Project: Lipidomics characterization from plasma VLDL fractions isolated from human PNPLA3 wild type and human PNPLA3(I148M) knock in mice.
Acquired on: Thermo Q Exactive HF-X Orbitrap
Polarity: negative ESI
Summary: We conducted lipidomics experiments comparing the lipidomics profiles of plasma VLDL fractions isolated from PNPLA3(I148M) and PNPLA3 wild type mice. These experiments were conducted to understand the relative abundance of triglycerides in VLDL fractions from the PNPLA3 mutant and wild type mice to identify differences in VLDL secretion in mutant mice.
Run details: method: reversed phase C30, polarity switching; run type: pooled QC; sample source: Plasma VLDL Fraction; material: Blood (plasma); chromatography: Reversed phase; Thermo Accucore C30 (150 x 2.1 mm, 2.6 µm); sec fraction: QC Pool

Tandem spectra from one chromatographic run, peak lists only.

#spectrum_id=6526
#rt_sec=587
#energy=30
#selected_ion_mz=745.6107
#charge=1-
# m/z (Th)	rel_int
60.9164	13
129.0186	14
141.9900	13
150.0649	14
210.8785	100
210.8914	61
229.2909	16
274.8151	15
335.1451	13
372.0463	14
381.3306	14
423.4782	14
603.8436	19

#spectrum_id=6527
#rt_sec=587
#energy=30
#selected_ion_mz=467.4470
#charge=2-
# m/z (Th)	rel_int
72.3221	6
87.0440	7
88.4986	6
88.8474	5
97.8792	6
128.5048	7
171.2034	6
175.6283	6
179.3035	5
212.8125	37
302.5886	8
302.6057	12
380.4808	6
417.4980	6
423.4201	36
437.4374	17
467.4470	100
496.1104	7
853.6207	8

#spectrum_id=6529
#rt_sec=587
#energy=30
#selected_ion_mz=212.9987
# m/z (Th)	rel_int
112.9846	14
118.9232	42
128.0092	100
147.8338	6
168.9888	60
170.1141	6

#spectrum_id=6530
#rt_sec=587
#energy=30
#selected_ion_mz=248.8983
# m/z (Th)	rel_int
248.9008	1
248.9426	1
248.9731	100
248.9972	1
249.0034	1

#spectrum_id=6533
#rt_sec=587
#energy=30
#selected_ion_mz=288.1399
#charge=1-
# m/z (Th)	rel_int
61.0679	9
70.0018	8
95.9593	10
116.9274	11
202.0297	16
230.0977	10
245.0849	100
288.1407	12

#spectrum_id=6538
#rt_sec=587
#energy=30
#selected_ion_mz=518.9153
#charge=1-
# m/z (Th)	rel_int
77.9135	89
112.1207	93
150.0905	86
275.7763	86
290.0705	85
382.2085	89
412.3901	88
455.4362	100
462.7205	92

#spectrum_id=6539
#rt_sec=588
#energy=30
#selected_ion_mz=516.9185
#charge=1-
# m/z (Th)	rel_int
81.9230	95
116.9388	90
128.1078	86
494.0590	100

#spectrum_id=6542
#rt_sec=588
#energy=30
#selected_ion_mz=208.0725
# m/z (Th)	rel_int
53.8312	7
62.5469	8
81.0268	8
110.7558	8
125.6664	8
125.6737	8
131.4086	9
166.0615	100

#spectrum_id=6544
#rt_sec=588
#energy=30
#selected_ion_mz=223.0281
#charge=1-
# m/z (Th)	rel_int
212.7470	2
223.0280	100

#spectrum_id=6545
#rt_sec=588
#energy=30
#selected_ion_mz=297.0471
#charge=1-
# m/z (Th)	rel_int
66.9107	4
82.9216	3
83.9842	3
92.9167	3
107.0424	3
118.1456	3
149.0087	12
253.3115	5
264.9843	14
280.1211	3
281.0157	31
297.0470	100

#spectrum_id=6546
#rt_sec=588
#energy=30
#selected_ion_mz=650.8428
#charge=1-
# m/z (Th)	rel_int
89.0527	28
100.9324	34
115.9197	78
141.0761	30
158.9747	47
201.1122	33
214.8178	100
241.2175	33
252.2766	35
468.5018	30
602.4561	37

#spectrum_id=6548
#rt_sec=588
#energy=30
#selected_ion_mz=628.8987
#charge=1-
# m/z (Th)	rel_int
75.0519	17
93.9502	18
210.1704	56
210.1904	100
210.2111	27
211.7571	21
550.2134	22
558.6132	22

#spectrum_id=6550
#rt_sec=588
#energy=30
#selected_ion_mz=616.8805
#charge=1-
# m/z (Th)	rel_int
61.9274	8
100.9326	8
115.9195	17
135.0826	8
150.9779	10
210.2043	13
210.2121	29
210.2242	100
216.9975	7
296.1359	9

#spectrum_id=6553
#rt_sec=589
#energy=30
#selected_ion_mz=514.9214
# m/z (Th)	rel_int
66.9762	24
85.9433	27
135.0768	23
183.1965	24
214.0508	23
214.7763	100
214.7944	28
249.7834	25
255.2193	24
509.3482	26

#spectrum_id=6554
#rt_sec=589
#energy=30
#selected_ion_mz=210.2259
# m/z (Th)	rel_int
50.9665	50
61.0160	49
95.8756	47
112.9845	100
128.9217	57
179.2195	54

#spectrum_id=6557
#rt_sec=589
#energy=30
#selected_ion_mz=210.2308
# m/z (Th)	rel_int
95.1078	42
102.0241	48
112.9845	100
178.9104	90

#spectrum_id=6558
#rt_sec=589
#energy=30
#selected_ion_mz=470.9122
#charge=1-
# m/z (Th)	rel_int
61.9986	87
104.0924	73
162.1261	100
286.2790	77

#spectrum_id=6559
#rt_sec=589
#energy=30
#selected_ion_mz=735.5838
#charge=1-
# m/z (Th)	rel_int
113.1491	86
124.0686	100
148.1779	81
504.5316	93
511.2239	85

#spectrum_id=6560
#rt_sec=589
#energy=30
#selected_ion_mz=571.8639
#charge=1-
# m/z (Th)	rel_int
54.1744	26
58.5704	27
61.9872	64
75.8288	28
80.0776	28
80.3250	34
112.5044	28
136.4742	31
138.6514	25
210.3280	42
210.3460	96
210.3531	93
210.3725	43
214.5438	100
214.5546	43
234.0875	33
302.5972	67
317.4789	35

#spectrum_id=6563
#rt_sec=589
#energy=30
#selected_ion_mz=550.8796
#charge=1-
# m/z (Th)	rel_int
112.8775	19
140.0596	22
162.1387	20
213.0629	54
213.0759	100
302.2734	23
323.7704	23
514.9491	24

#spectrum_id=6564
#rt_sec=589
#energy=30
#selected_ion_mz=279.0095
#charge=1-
# m/z (Th)	rel_int
66.9531	6
109.9486	5
128.0092	100
162.1405	7
214.7694	27
232.9247	12

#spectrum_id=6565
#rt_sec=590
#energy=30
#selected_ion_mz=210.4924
# m/z (Th)	rel_int
61.9797	24
93.9913	19
97.8703	20
100.0574	22
102.0777	19
112.9847	100
147.1130	21
150.9880	23
178.9103	57
186.9020	20

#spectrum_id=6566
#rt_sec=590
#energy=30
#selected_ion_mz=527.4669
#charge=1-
# m/z (Th)	rel_int
64.0867	28
68.0644	27
93.0167	40
143.1184	31
217.8544	31
251.9802	28
374.6641	25
456.6553	35
527.4675	100

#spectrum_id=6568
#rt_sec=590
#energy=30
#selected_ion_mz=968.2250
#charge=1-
# m/z (Th)	rel_int
124.8366	45
199.2461	39
236.7752	40
497.7834	43
613.4304	44
700.5634	47
702.3286	100

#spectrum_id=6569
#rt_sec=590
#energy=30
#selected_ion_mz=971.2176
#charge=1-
# m/z (Th)	rel_int
103.8606	12
109.1323	12
163.9942	11
210.2199	37
210.2276	100
210.2404	84
240.8734	12
381.1762	12
884.1924	13
898.7634	12

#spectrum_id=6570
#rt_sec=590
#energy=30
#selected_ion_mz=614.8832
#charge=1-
# m/z (Th)	rel_int
66.0822	11
84.0719	12
179.1762	11
211.1630	100
211.1762	29
397.4345	13
432.1677	13
526.6226	11
586.5200	13

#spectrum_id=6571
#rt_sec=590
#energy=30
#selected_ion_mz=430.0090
# m/z (Th)	rel_int
60.9315	14
78.0438	12
128.0092	100
239.0296	14
386.8388	12
404.8611	14

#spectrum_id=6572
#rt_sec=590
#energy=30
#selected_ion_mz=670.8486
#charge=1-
# m/z (Th)	rel_int
63.0304	100
168.8788	79
214.7807	83
226.8392	88
339.2794	86
383.4430	98
458.3178	79
471.5355	95
492.8532	77

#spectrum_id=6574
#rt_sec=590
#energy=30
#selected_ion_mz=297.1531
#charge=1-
# m/z (Th)	rel_int
149.0090	8
232.9237	2
264.9849	9
281.0158	16
297.1529	100

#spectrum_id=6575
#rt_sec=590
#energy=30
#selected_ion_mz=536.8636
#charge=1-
# m/z (Th)	rel_int
194.0637	9
211.1227	100
216.2569	10
247.7294	10
291.2125	13

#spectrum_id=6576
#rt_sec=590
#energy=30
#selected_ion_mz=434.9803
# m/z (Th)	rel_int
66.9615	80
140.9459	88
154.0410	90
176.9821	95
289.1611	100

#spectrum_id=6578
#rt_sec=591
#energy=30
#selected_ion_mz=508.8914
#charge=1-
# m/z (Th)	rel_int
59.0128	100
134.0938	68
223.9486	92
273.2513	72

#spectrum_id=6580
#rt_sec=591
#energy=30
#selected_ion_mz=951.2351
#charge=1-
# m/z (Th)	rel_int
74.9896	10
91.0210	83
93.0003	5
149.0087	26
165.0401	100
223.0280	84
239.0596	6
297.0470	11

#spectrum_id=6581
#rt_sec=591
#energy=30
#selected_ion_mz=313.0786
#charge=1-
# m/z (Th)	rel_int
74.9897	6
91.0210	100
93.0003	3
297.0468	4

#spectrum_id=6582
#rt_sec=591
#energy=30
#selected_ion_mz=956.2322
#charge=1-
# m/z (Th)	rel_int
74.9896	22
91.0210	100
92.0203	14
149.0085	31
165.0401	88
167.0369	33
197.7972	14
204.7769	15
210.9772	95
210.9902	53
223.0281	52
224.0291	25
225.0247	32
443.0343	13
467.6662	16
484.7979	15
503.4078	14
508.7395	14
643.6164	14
684.3747	13

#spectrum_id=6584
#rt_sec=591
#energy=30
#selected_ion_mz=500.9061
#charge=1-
# m/z (Th)	rel_int
50.2397	29
52.4824	31
52.9165	30
55.6178	33
58.7634	32
64.0862	40
71.2118	32
79.2997	33
98.8942	30
158.6441	32
184.5541	33
187.3803	33
210.6541	48
210.6757	98
210.7383	34
214.5420	100
214.5528	43
302.6011	52
456.6197	36

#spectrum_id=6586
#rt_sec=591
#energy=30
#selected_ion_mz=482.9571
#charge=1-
# m/z (Th)	rel_int
59.0127	20
210.7950	100
262.2746	7
352.2264	8
361.2763	8

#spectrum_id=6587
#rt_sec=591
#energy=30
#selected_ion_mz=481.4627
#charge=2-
# m/z (Th)	rel_int
68.6567	6
71.6346	6
72.4068	6
75.9969	7
76.1888	6
77.0367	6
84.4038	6
94.2482	6
118.4759	6
154.1457	6
185.4180	7
202.5832	6
242.4770	8
290.4590	5
302.6045	30
400.2157	7
409.3125	11
437.4379	11
451.4522	22
476.2977	7
481.4624	100
503.3614	7
554.9293	7
700.2584	9
746.8693	9

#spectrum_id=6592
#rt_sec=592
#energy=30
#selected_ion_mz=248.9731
# m/z (Th)	rel_int
248.9424	1
248.9731	100
249.0033	1
249.0426	1

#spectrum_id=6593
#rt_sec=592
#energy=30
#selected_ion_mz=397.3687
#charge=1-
# m/z (Th)	rel_int
59.0127	88
60.9373	9
63.9851	8
67.0716	10
397.3683	100

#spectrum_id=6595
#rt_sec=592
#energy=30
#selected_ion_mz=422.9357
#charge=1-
# m/z (Th)	rel_int
55.8942	80
288.0152	98
315.8804	85
373.2707	100

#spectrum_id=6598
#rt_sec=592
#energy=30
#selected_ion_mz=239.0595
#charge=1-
# m/z (Th)	rel_int
91.0210	6
223.0280	100

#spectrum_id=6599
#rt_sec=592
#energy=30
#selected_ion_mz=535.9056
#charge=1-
# m/z (Th)	rel_int
61.9873	57
66.9142	19
73.1049	16
120.9641	17
159.8503	15
163.2000	16
170.0441	16
212.0358	100
212.0485	55
212.0534	18
462.1390	20

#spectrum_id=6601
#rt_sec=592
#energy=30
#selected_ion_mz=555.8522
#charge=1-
# m/z (Th)	rel_int
61.9872	100
93.0165	33
108.9684	26
173.8699	25
224.1624	25
247.7778	23
381.3108	23
417.7227	24
512.2069	27

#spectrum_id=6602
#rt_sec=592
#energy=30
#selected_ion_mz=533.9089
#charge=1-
# m/z (Th)	rel_int
61.9874	100
281.0925	31
309.2384	34
393.3192	34
519.0363	36

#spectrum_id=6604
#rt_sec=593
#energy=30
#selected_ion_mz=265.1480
# m/z (Th)	rel_int
82.0965	4
86.0482	5
89.0396	4
96.9591	15
116.9636	5
149.0836	5
225.8105	5
265.1479	100

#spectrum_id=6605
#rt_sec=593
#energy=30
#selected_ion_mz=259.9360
# m/z (Th)	rel_int
71.0893	6
74.9187	6
98.1305	7
102.9425	6
117.1045	6
202.9137	6
259.9362	100

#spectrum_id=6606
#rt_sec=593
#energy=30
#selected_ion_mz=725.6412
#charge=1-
# m/z (Th)	rel_int
54.0772	8
103.9333	8
148.9023	8
162.0614	9
179.2218	9
208.8911	9
210.7593	100
326.9450	9
457.7427	8
472.7176	9
516.0839	9
615.5025	10

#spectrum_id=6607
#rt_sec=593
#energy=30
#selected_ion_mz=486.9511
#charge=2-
# m/z (Th)	rel_int
91.5703	27
99.8548	28
102.2372	27
110.1700	24
111.2845	22
118.2973	23
140.6608	22
188.5879	24
194.8383	23
195.3893	26
208.2404	21
253.9953	24
269.7227	30
301.2109	28
302.5930	100
464.5844	24
511.2187	26
654.3898	28
685.0757	25
700.4001	41

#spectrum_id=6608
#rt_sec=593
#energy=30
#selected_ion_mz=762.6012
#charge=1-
# m/z (Th)	rel_int
57.0883	10
61.9872	100
64.0866	9
106.9611	10
112.0350	10
263.2940	11
331.9466	11
600.8458	14
654.3035	12

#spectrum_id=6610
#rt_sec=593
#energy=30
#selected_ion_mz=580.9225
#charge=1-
# m/z (Th)	rel_int
74.9129	15
118.0793	14
152.0467	16
169.1774	14
182.9586	14
203.1089	15
210.9626	76
210.9756	100
443.0085	18
488.1997	17
558.8868	18
